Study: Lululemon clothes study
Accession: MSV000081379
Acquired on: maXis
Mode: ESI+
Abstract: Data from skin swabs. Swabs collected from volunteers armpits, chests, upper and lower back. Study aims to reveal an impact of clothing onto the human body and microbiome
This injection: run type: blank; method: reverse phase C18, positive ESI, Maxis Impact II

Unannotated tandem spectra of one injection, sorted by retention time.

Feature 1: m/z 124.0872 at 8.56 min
93.9546,0.104|124.0880,1.000

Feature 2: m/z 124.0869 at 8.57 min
123.0923,0.202|123.9026,0.113|
123.9691,0.093|124.0369,0.121|
124.0863,1.000

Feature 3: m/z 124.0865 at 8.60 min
123.0936,0.207|124.0377,0.044|
124.0532,0.092|124.0873,1.000

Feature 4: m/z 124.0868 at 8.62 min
123.0926,0.478|124.0357,0.302|
124.0577,0.181|124.0864,1.000

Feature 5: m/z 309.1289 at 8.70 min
95.0580,0.126|101.0602,0.130|
161.1364,0.135|245.0688,0.130|
267.0490,0.106|268.2936,0.116|
270.2838,0.159|273.1858,0.130|
290.9164,0.111|309.1314,1.000

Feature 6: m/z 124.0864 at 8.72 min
105.9549,0.100|124.0867,1.000

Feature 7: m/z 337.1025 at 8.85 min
188.9920,0.198|195.1020,0.159|
242.8508,0.127|335.1831,0.134|
337.1045,1.000

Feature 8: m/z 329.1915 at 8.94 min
80.9478,0.305|153.0894,0.253|
180.9190,0.242|221.1653,0.253|
228.0927,0.274|232.2045,0.358|
295.1845,0.274|327.1722,0.463|
327.2198,0.347|329.1913,1.000

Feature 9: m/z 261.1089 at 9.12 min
90.9787,0.132|183.0896,0.157|
207.1833,0.182|220.1415,0.107|
243.1798,0.195|261.1096,1.000

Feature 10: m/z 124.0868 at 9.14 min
123.0887,0.135|123.9645,0.046|
124.0354,0.108|124.0872,1.000

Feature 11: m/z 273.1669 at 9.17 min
107.9670,0.226|121.1031,0.322|
159.0675,0.104|249.9026,0.209|
273.1649,1.000

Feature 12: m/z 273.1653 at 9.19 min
208.9069,0.205|234.0226,0.232|
273.1666,1.000
